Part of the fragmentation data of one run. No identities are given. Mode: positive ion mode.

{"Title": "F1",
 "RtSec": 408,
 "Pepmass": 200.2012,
 "peaks": [[76.9286,4],[83.0854,4],[88.0732,13],[95.0750,4],[97.9701,5],[107.0802,6],[113.0220,5],[116.1058,6],[123.0794,5],[126.0217,4],[132.9927,5],[133.0662,3],[134.9719,6],[137.0079,2],[139.9827,4],[140.0696,3],[145.0660,5],[157.0710,11],[158.9997,5],[166.0770,3],[177.7954,4],[185.9911,4],[200.1983,100]]}

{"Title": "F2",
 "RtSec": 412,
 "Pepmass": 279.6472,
 "peaks": [[81.0691,9],[86.0976,11],[95.0876,5],[104.1064,22],[112.9889,14],[118.9200,14],[119.0143,9],[124.9992,53],[130.9994,10],[136.9301,22],[149.0091,6],[154.9429,14],[158.0352,8],[162.9474,32],[166.0622,8],[167.0385,7],[172.9514,8],[180.9579,16],[181.0255,21],[184.0732,89],[185.0612,4],[192.9585,7],[198.9657,12],[216.9771,7],[217.0802,5],[224.1039,4],[240.0993,100],[241.1136,6],[244.0266,5],[245.0914,6],[258.0503,4],[267.1197,5],[271.1427,5]]}

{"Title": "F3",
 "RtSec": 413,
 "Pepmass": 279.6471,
 "peaks": [[81.0689,9],[86.0966,10],[104.1058,10],[112.9905,16],[118.9202,13],[124.9996,41],[130.9990,8],[136.9319,10],[143.0028,6],[154.9419,9],[162.9476,29],[166.0633,5],[167.0252,5],[178.9442,4],[180.9575,14],[181.0267,22],[184.0740,55],[185.0797,6],[192.9608,13],[198.9712,7],[240.1005,100],[241.1044,9],[242.1042,5],[258.0379,5],[271.1461,8]]}

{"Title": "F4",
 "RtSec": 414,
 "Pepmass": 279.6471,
 "peaks": [[91.0518,10],[104.1085,30],[111.0814,10],[112.9925,23],[118.9181,8],[124.9981,62],[134.9384,8],[135.9186,8],[136.9308,21],[140.9276,11],[149.0138,9],[158.0348,7],[162.9456,30],[171.0360,10],[180.9564,21],[184.0727,70],[190.9698,9],[192.9612,7],[204.0933,11],[205.1398,10],[225.1807,9],[240.0989,100],[258.0498,7],[270.1888,11]]}

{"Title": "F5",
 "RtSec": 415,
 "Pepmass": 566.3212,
 "peaks": [[86.0966,11],[104.1061,5],[125.0014,4],[146.9813,35],[184.0735,86],[185.0774,6],[203.1802,3],[361.2725,9],[383.2559,8],[507.2446,26],[508.2528,9],[563.3136,10],[563.8181,10],[564.3121,8],[566.3243,100]]}

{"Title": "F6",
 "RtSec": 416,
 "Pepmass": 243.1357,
 "peaks": [[80.9494,6],[87.0816,5],[90.9754,8],[124.9908,3],[134.0719,6],[149.1057,4],[151.1125,4],[179.0792,5],[195.0718,5],[201.0088,3],[203.1025,6],[203.9984,3],[212.1099,5],[216.1730,7],[227.1957,5],[231.1104,7],[243.1349,100]]}

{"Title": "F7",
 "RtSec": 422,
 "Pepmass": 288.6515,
 "peaks": [[86.0956,12],[87.0982,7],[93.0692,19],[96.9646,7],[104.1074,30],[112.9891,8],[118.9189,19],[121.0235,11],[124.9994,12],[130.9989,11],[144.9981,9],[162.9470,12],[165.9599,7],[172.9526,13],[178.9256,9],[180.9553,10],[184.0727,100],[187.0094,7],[189.0155,8],[193.9660,8],[196.9314,14],[198.9638,11],[211.9767,10],[216.9779,18],[223.0950,8],[228.9769,9],[237.9933,24],[240.0980,28],[240.9558,11],[252.9605,15],[256.0018,27],[258.0395,14],[274.0215,8],[279.1327,8],[282.0998,7],[286.9999,8]]}

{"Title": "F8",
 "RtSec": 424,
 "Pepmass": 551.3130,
 "peaks": [[86.0966,16],[104.1060,48],[119.0899,3],[125.0000,3],[136.9277,4],[137.1306,3],[146.9807,6],[162.9438,5],[180.9589,5],[181.0243,3],[184.0723,25],[186.0780,3],[192.9573,3],[198.9687,3],[240.0998,5],[319.1951,3],[337.1999,6],[337.2726,3],[343.1905,9],[361.1993,4],[455.1843,3],[473.1989,5],[483.2463,9],[484.2502,4],[497.1915,3],[502.3213,3],[507.2452,14],[521.7756,4],[526.3353,5],[527.3273,4],[542.3199,6],[544.3429,4],[548.3479,10],[548.3980,4],[548.8013,3],[551.3143,100]]}

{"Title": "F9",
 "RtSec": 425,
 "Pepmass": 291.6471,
 "peaks": [[86.0937,36],[104.1090,67],[109.1003,33],[112.9891,43],[115.9565,27],[131.0044,42],[137.0978,37],[147.1153,41],[158.0379,39],[161.0949,41],[163.0028,33],[167.0457,53],[168.0307,31],[177.0899,34],[184.0710,100],[196.9738,34],[197.0430,33],[201.1286,34],[210.0885,35],[213.0557,37],[216.0590,24],[229.1939,29],[236.9857,35],[240.0278,30],[240.1098,30],[247.0856,30],[249.1806,73],[250.1835,41],[251.1214,29],[258.0426,39],[273.2430,23]]}

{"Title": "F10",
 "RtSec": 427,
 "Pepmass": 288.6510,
 "peaks": [[79.0490,9],[83.0865,14],[86.0962,31],[99.0093,11],[100.0763,11],[104.1074,24],[112.9894,22],[124.9987,38],[136.9306,17],[139.0323,11],[154.9603,10],[158.0829,13],[162.9461,22],[166.0674,10],[172.9583,11],[184.0723,100],[195.0647,9],[206.9283,12],[236.1322,10],[240.0991,100],[241.1056,29],[243.0743,13],[247.1272,14],[252.9506,10],[259.1449,13],[262.1420,12],[263.1424,11],[268.1460,19],[275.0132,10],[276.7921,14],[277.1553,38],[283.0446,12],[287.1236,11]]}

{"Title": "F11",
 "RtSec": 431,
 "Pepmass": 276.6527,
 "peaks": [[81.0689,66],[93.0695,59],[112.9879,100],[117.0647,49],[125.0319,30],[135.1163,80],[137.1349,30],[154.9417,48],[158.0374,73],[167.0412,58],[192.0915,52],[208.9400,28],[211.9849,38],[220.0909,56],[228.9772,32],[232.1648,59],[244.1458,52],[253.1096,41],[255.1216,39],[257.2675,49],[260.1232,34],[260.2103,51],[263.1524,63]]}

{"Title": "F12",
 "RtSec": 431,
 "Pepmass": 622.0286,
 "peaks": [[104.1062,3],[120.0951,3],[123.9983,4],[127.9908,4],[162.0811,3],[183.0126,3],[184.0807,3],[185.9505,3],[206.9707,5],[225.9284,4],[227.9265,5],[240.0724,3],[248.9069,3],[254.9243,5],[254.9689,4],[269.9408,3],[286.9330,3],[311.9373,3],[317.0105,3],[329.2049,4],[331.1310,4],[331.9438,3],[351.9579,5],[393.9641,4],[445.3087,3],[452.1830,5],[457.9885,6],[475.9933,5],[477.9904,7],[490.7305,3],[501.2872,4],[515.3211,3],[539.1064,4],[540.0110,19],[566.3322,6],[622.0286,100]]}

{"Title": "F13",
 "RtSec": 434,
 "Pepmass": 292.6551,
 "peaks": [[79.0548,17],[86.0932,29],[104.1087,27],[125.0018,86],[135.1163,20],[136.9332,21],[138.9281,30],[155.0008,13],[158.9503,13],[168.8578,18],[182.1878,16],[184.0730,41],[198.9696,17],[215.0255,22],[222.0246,16],[225.1472,13],[227.0481,30],[229.1924,20],[233.1627,17],[234.0487,20],[235.1702,42],[239.1910,22],[240.1010,100],[241.1057,44],[244.0225,24],[245.1162,14],[247.0418,34],[249.0111,16],[249.1528,17],[250.2286,16],[270.9865,24],[275.1689,24],[279.9576,20]]}

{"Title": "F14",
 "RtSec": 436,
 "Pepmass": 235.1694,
 "peaks": [[85.0596,2],[133.0989,1],[163.0745,1],[177.0041,1],[179.1078,24],[180.1097,6],[183.0993,2],[190.1647,1],[193.0992,1],[223.8399,1],[235.1712,100]]}

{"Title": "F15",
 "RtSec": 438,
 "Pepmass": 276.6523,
 "peaks": [[86.0926,32],[104.0944,30],[112.9896,63],[121.0232,40],[130.9995,34],[135.9239,36],[136.9303,27],[137.1311,24],[162.9437,24],[180.9557,69],[183.1313,27],[184.0744,100],[191.0812,24],[193.0017,20],[201.0632,28],[202.9952,24],[214.9446,29],[221.0002,27],[233.9255,20],[235.1616,21],[239.2363,45],[256.0031,95],[268.1477,77],[273.0094,21]]}

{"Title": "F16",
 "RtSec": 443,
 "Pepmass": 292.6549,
 "peaks": [[79.0548,13],[81.0679,15],[86.0964,34],[104.1076,49],[109.1016,19],[111.0797,16],[112.9935,19],[118.9198,48],[121.1057,14],[122.9133,21],[124.9986,12],[135.0775,12],[136.9316,73],[148.0370,23],[153.1254,11],[167.0135,11],[172.0139,11],[180.9534,11],[181.0286,24],[182.9994,15],[184.0713,100],[195.1952,14],[216.9747,18],[225.1356,11],[228.9695,13],[240.0995,26],[244.1115,11],[245.9672,11],[254.1092,13],[261.1769,12],[279.7219,14],[291.1390,14]]}

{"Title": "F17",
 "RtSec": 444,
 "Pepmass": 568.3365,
 "peaks": [[104.1057,38],[105.1088,7],[133.1017,9],[146.9816,14],[164.9890,5],[180.9565,4],[184.0732,23],[237.0487,5],[246.0442,5],[246.9904,7],[264.0624,8],[289.8832,7],[298.1349,4],[304.9509,6],[363.2935,5],[374.3044,5],[387.2890,5],[444.2090,4],[465.2177,6],[469.7006,4],[478.3215,5],[487.1949,5],[509.2639,46],[510.2770,14],[518.3192,5],[528.3107,14],[538.2729,5],[542.1868,5],[544.3243,6],[548.3815,6],[555.1855,6],[562.7919,6],[563.3110,5],[565.3403,5],[566.3159,9],[568.3405,100]]}

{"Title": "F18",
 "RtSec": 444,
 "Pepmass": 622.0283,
 "peaks": [[87.0998,3],[104.1071,5],[125.9934,3],[182.9641,3],[184.0764,4],[212.9193,4],[215.9875,3],[226.9738,4],[236.9444,3],[243.9384,4],[244.9308,2],[246.9285,2],[247.9299,5],[248.0064,3],[267.9399,3],[269.9388,6],[270.9207,3],[288.8970,3],[289.9402,7],[299.1433,3],[305.1388,2],[309.9503,8],[329.9575,3],[331.9569,3],[336.9466,3],[347.1523,2],[352.9383,3],[353.9574,4],[391.9777,3],[393.9736,5],[407.9071,3],[540.0069,10],[572.8065,3],[586.2689,3],[620.2859,4],[622.0292,100]]}

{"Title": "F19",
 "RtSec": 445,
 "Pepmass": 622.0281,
 "peaks": [[104.1083,5],[146.9794,2],[161.9493,2],[202.0032,2],[203.0468,2],[206.9655,3],[212.9185,3],[227.9270,4],[228.9741,2],[229.9318,3],[245.9357,4],[247.9338,5],[248.9140,3],[265.0180,2],[265.9419,3],[267.9429,5],[270.9142,3],[274.9280,4],[288.9390,2],[289.9488,4],[290.9326,2],[329.9645,4],[342.2416,2],[343.0887,3],[367.0310,2],[374.0252,2],[391.9829,2],[393.9555,2],[415.9882,3],[455.9847,3],[519.2484,2],[528.3331,3],[540.0039,11],[557.9874,3],[559.0399,3],[622.0295,100]]}

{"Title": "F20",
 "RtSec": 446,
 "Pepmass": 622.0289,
 "peaks": [[162.9554,3],[168.9712,3],[185.9489,3],[186.9615,4],[209.1544,3],[210.9291,4],[228.9189,4],[245.9437,3],[247.9361,6],[248.9163,4],[254.9225,4],[265.0124,5],[283.0123,4],[289.9435,5],[309.9482,3],[311.9669,4],[318.8699,3],[332.9336,3],[336.9490,3],[339.2910,8],[340.2202,3],[351.9612,5],[360.1988,3],[371.9673,4],[372.9668,3],[393.9716,8],[416.9653,6],[423.2213,3],[441.2387,4],[473.1094,3],[477.9908,9],[496.3396,3],[540.0006,6],[550.2810,3],[558.0075,3],[622.0278,100]]}

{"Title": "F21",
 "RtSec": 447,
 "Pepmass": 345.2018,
 "peaks": [[85.0948,17],[118.9200,12],[175.1424,22],[177.0560,6],[181.0128,12],[184.0743,14],[217.0784,11],[219.0906,20],[233.1909,9],[246.1110,6],[255.2125,19],[269.7909,16],[277.1220,17],[279.0257,9],[287.1316,11],[289.1426,10],[290.1893,13],[299.2585,11],[312.2166,17],[325.2421,11],[326.2475,14],[327.2150,14],[327.2668,14],[327.9830,13],[329.2527,16],[343.2293,16],[343.2655,13],[343.3438,21],[345.2063,100]]}

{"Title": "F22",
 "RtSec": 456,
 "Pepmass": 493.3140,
 "peaks": [[104.1070,3],[124.9998,3],[184.0728,19],[215.0889,1],[243.1184,1],[473.3376,1],[478.3346,2],[493.3137,100]]}

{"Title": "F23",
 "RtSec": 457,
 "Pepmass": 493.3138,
 "peaks": [[104.1066,11],[124.9999,3],[184.0733,44],[478.3342,2],[493.3144,100]]}

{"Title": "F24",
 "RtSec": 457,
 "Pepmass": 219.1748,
 "peaks": [[82.9479,6],[118.0398,13],[135.0836,12],[135.9238,7],[136.9196,6],[149.0904,12],[149.1286,14],[158.9388,13],[159.0119,17],[161.0958,9],[179.0031,7],[187.1205,11],[189.1237,10],[194.9243,7],[195.1176,8],[197.1003,17],[203.0595,10],[203.1425,12],[216.0163,15],[219.1761,100]]}

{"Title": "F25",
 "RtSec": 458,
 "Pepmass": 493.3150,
 "peaks": [[86.0942,9],[104.1082,18],[124.9994,18],[184.0738,100],[185.0782,8],[290.1447,5],[313.2749,10],[409.3418,5],[421.2158,6],[449.3654,4],[478.3313,11],[491.3422,6],[493.3157,70]]}

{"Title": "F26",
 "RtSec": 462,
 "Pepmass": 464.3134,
 "peaks": [[83.0660,3],[84.0780,3],[98.0195,4],[98.9841,12],[109.0983,5],[122.1056,4],[124.9967,3],[152.0819,3],[155.0137,4],[162.9375,3],[163.1186,3],[163.1575,3],[173.0199,6],[201.1406,3],[208.2090,3],[235.1610,3],[238.1258,3],[239.1787,4],[263.1240,3],[273.1599,4],[292.3004,39],[293.3056,6],[294.3181,3],[310.3130,18],[312.3115,4],[371.2918,3],[383.1657,3],[387.3477,3],[413.7424,3],[428.2143,3],[429.3379,4],[441.7928,4],[446.3003,14],[447.3453,6],[461.3228,3],[464.3167,100]]}

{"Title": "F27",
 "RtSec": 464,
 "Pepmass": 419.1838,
 "peaks": [[88.0720,4],[95.0866,4],[143.9908,4],[155.0139,6],[184.0728,9],[197.0783,2],[203.1468,4],[219.1735,3],[223.0005,6],[240.0043,4],[257.0456,4],[270.1660,7],[271.9966,4],[282.9433,6],[284.2630,4],[285.1105,5],[299.2415,3],[301.1675,4],[305.6679,8],[309.1734,6],[317.8994,4],[321.1443,7],[341.1749,6],[341.2825,6],[355.1791,3],[359.2808,3],[367.1904,9],[371.2466,4],[372.7921,4],[381.1767,5],[383.2098,4],[383.2382,6],[383.3138,3],[383.7068,4],[405.2260,5],[419.1820,100]]}

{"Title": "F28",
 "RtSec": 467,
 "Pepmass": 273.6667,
 "peaks": [[104.0794,23],[104.1062,100],[118.9136,24],[121.1011,45],[133.1029,15],[140.9177,13],[145.0750,6],[148.0356,21],[180.9588,25],[184.0707,27],[184.9480,17],[186.8994,14],[189.8844,13],[205.1627,14],[210.9646,19],[213.1837,23],[214.2155,61],[214.9188,18],[216.2118,29],[228.9629,12],[250.9445,24],[250.9762,21],[254.2562,15],[254.9984,8]]}

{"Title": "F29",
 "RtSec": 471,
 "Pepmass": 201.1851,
 "peaks": [[75.0406,7],[80.9451,11],[85.1024,9],[89.0586,37],[90.0833,7],[97.0999,9],[97.9914,13],[103.0738,14],[117.0913,12],[121.0992,10],[141.0533,12],[149.1381,8],[153.9612,9],[182.0856,7],[182.9885,4],[183.0986,5],[183.1776,20],[186.9740,12],[193.7941,9],[201.1862,100]]}

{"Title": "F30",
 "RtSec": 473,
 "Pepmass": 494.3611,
 "peaks": [[85.0642,3],[86.0973,6],[104.1074,28],[107.0553,4],[125.0008,27],[129.0683,3],[137.0941,3],[137.1343,3],[162.9987,4],[166.0630,10],[171.1131,3],[181.0262,15],[184.0721,44],[190.9609,3],[192.0594,3],[200.0644,4],[206.8975,3],[215.9897,3],[216.0726,3],[235.2440,3],[240.1083,3],[253.0868,3],[265.3085,5],[289.1613,3],[298.1568,3],[314.1388,3],[353.2155,4],[384.9783,3],[429.2613,3],[432.3066,4],[433.3308,4],[443.1828,3],[446.0214,3],[461.3222,3],[491.3370,3],[494.3626,100]]}

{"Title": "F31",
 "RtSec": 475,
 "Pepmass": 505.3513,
 "peaks": [[79.0550,8],[86.0955,18],[104.1069,100],[105.1062,7],[124.9980,35],[129.9830,6],[147.1175,6],[149.0603,6],[164.0059,7],[166.0628,26],[179.0392,7],[184.0721,49],[205.0216,6],[230.1466,6],[240.1027,18],[241.0976,5],[290.1791,16],[297.2814,6],[307.2672,7],[310.9773,5],[318.2456,6],[377.0135,7],[393.2886,6],[412.0495,6],[427.0889,6],[442.3341,8],[445.2228,6],[445.2911,7],[447.3616,10],[453.3722,6],[484.0881,6],[490.3398,11],[497.2099,6],[502.3080,10],[503.3593,58],[505.3508,26]]}

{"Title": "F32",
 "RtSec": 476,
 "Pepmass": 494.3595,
 "peaks": [[86.0970,12],[99.0813,8],[104.1058,28],[105.1101,4],[124.9995,32],[126.0934,5],[151.0000,4],[155.0049,6],[181.0237,4],[184.0744,100],[185.0970,5],[205.1377,6],[211.0537,7],[231.8982,4],[239.1650,4],[240.1032,19],[241.2025,6],[258.1140,8],[278.2181,6],[293.1761,4],[367.1563,4],[378.7443,5],[388.2907,5],[394.2472,4],[403.0176,4],[405.1670,6],[405.3243,4],[408.2865,5],[457.2471,6],[475.3040,4],[477.8125,5],[479.3230,5],[481.0491,4],[481.3655,5],[491.3341,5],[494.3627,95]]}

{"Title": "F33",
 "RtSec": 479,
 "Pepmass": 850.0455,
 "peaks": [[109.0994,6],[161.0064,11],[177.1025,10],[198.0614,10],[223.1111,6],[227.9249,12],[237.9440,8],[242.9850,8],[245.9331,8],[258.9894,6],[268.9200,6],[294.8863,9],[300.8483,7],[328.2175,8],[346.0521,6],[393.1882,8],[411.9386,7],[432.6957,8],[455.2415,6],[492.8741,7],[557.2004,6],[563.9765,7],[573.3190,9],[592.2903,6],[669.1050,7],[675.9874,8],[677.9832,8],[692.8889,6],[695.9739,10],[792.2079,7],[808.0104,100],[808.9971,15],[810.0046,11],[822.7139,9],[837.7383,10],[850.0541,25]]}

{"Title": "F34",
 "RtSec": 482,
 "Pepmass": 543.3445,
 "peaks": [[85.1026,4],[86.0953,12],[104.1071,17],[146.9818,94],[162.9489,7],[184.0732,6],[212.0513,8],[240.1008,10],[285.2775,8],[341.3049,100],[342.3154,13],[487.2797,58],[488.2844,15],[498.4897,4],[507.5000,6],[513.8151,4],[543.3467,78]]}

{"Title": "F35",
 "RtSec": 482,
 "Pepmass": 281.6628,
 "peaks": [[86.0958,43],[93.0703,10],[110.1034,15],[113.0945,9],[116.9840,9],[124.9985,20],[131.0001,9],[136.9309,31],[139.0316,29],[139.1126,9],[143.1093,11],[151.0551,10],[162.9479,12],[167.0177,8],[181.0255,11],[184.0730,91],[185.0728,9],[208.1853,9],[216.9792,13],[225.1282,10],[240.0614,17],[240.1005,100],[252.0283,9],[257.1363,16],[263.2363,17],[265.2632,9],[267.1275,10],[279.2231,9]]}

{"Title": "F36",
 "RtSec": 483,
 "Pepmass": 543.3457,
 "peaks": [[82.9457,4],[86.0963,24],[95.0830,5],[104.1076,17],[125.0017,6],[146.9821,100],[151.1473,5],[169.1286,4],[184.0719,8],[185.1034,4],[235.1166,5],[240.0982,9],[298.0102,5],[321.1683,6],[341.3054,72],[342.3146,7],[487.2783,59],[488.2867,13],[496.7794,5],[498.5042,4],[506.2966,4],[507.4901,6],[507.9923,5],[543.3451,45]]}

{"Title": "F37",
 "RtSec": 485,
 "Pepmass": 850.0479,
 "peaks": [[127.0000,8],[169.1088,8],[184.0734,17],[218.0790,8],[236.9676,9],[238.9652,11],[243.1230,8],[245.9400,15],[253.1688,8],[256.9628,8],[274.0641,8],[331.1366,9],[401.0423,9],[416.1887,9],[431.9427,14],[461.2654,8],[466.2419,8],[484.3144,8],[489.2611,9],[515.2496,8],[523.9702,8],[526.3004,8],[546.3599,21],[548.1144,8],[559.2792,9],[619.9390,8],[662.1322,9],[674.6116,9],[675.9847,15],[677.1991,8],[807.9999,100],[808.9963,17],[839.1832,8],[846.9544,9],[847.5154,8],[850.0525,26]]}

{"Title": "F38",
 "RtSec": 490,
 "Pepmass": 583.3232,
 "peaks": [[91.0552,17],[133.0739,16],[155.0115,100],[166.0102,22],[184.0724,30],[210.1158,16],[213.0997,18],[255.1156,18],[280.9655,17],[293.2525,17],[297.1286,25],[297.1640,19],[315.1880,27],[317.0920,20],[341.3066,33],[342.3104,23],[372.3114,22],[389.3087,19],[397.1779,16],[398.0874,16],[421.2717,46],[425.2770,18],[436.1883,35],[488.2860,19],[495.2302,23],[497.3329,17],[518.3317,16],[524.3799,27],[526.2916,18],[565.3035,59],[566.4232,16],[580.1070,18],[580.3722,24],[580.6788,20],[581.3641,17],[583.3268,36]]}

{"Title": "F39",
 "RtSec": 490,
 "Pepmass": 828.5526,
 "peaks": [[81.0682,16],[104.1051,21],[125.0013,26],[132.0783,19],[157.0849,16],[178.8944,20],[184.0729,100],[192.0150,17],[206.9431,18],[245.0781,18],[276.0031,24],[279.2362,18],[300.1383,19],[360.9843,20],[387.1996,20],[453.2582,17],[483.0336,22],[487.2791,72],[488.2747,27],[489.2957,22],[517.7878,16],[521.2628,17],[524.3718,61],[525.3683,18],[546.3531,65],[547.3541,23],[550.3327,17],[580.2910,17],[645.4869,38],[675.9882,17],[717.7024,21],[764.3648,17],[775.4019,24],[798.6574,18],[825.4960,27],[828.5605,81]]}

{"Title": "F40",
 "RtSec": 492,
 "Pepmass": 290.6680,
 "peaks": [[86.0979,34],[112.9857,32],[118.9184,35],[162.9453,48],[163.0113,39],[167.0408,36],[173.0960,12],[176.9844,23],[180.9564,54],[181.0271,28],[183.2103,24],[184.0744,100],[198.0878,35],[216.9753,32],[221.1602,35],[226.9430,35],[228.9751,35],[236.9397,25],[237.9893,22],[240.0806,35],[240.0970,28],[244.0396,29],[249.1841,32],[252.8556,23],[255.2087,32],[259.2049,28],[266.1522,42],[267.2674,19],[272.9933,46],[282.1620,90],[282.1900,59]]}

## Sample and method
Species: Homo sapiens
Mass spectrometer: maXis 4G
Study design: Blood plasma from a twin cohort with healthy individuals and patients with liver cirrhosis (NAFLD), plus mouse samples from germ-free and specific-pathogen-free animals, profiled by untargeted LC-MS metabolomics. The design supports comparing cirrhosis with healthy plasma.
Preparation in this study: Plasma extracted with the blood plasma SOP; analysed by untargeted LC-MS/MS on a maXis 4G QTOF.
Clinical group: liver cirrhosis
Material: blood plasma
Project: Nobel twin study blood plasma
Keywords: blood, serum, twins, NAFLD, Cirrhosis
